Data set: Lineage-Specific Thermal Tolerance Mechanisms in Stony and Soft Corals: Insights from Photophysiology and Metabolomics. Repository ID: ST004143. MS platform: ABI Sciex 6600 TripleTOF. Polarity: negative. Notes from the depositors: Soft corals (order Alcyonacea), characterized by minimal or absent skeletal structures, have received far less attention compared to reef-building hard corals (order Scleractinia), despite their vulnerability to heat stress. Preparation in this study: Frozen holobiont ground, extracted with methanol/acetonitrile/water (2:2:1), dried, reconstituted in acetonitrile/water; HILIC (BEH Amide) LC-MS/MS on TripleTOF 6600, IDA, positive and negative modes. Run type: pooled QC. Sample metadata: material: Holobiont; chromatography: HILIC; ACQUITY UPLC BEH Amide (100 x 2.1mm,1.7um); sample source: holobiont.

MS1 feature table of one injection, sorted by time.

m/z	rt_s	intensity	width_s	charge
556.273	71	1.6e6	17	-
635.475	71	1.6e6	9	-
205.062	71	1.4e6	12	-
168.030	72	7.1e6	22	-
110.025	72	5.2e6	11	-
813.483	72	4.2e6	11	1
289.047	72	3.2e6	6	-
491.187	72	1.8e6	12	-
249.077	72	1.3e6	13	-
192.031	72	1.3e6	19	-
246.077	72	1.2e6	15	-
244.083	72	1.1e6	4	-
133.041	72	1.1e6	15	-
188.021	72	8.9e5	40	-
574.433	73	7.3e6	12	1
309.207	73	7.2e6	10	-
125.061	73	3.2e6	11	-
818.517	73	3.1e6	13	-
790.486	73	1.9e6	13	-
566.311	73	1.6e6	12	-
247.073	73	1.6e6	18	-
88.004	73	1.6e6	4	-
313.181	73	1.5e6	5	-
167.108	73	1.4e6	5	-
172.063	73	1.3e6	50	-
392.110	73	1.1e6	25	-
463.320	73	1.0e6	4	-
793.514	73	7.8e6	14	-
792.502	73	6.8e6	13	-
820.533	73	6.1e6	13	-
481.159	73	3.6e6	9	-
253.072	73	1.7e6	15	-
85.054	73	1.5e6	14	-
952.686	73	1.2e6	5	-
337.239	74	2.1e6	11	-
377.278	74	1.9e6	5	-
84.831	74	1.5e6	9	-
414.116	74	1.2e6	11	-
84.009	74	1.0e6	18	-
144.032	74	9.2e5	3	-
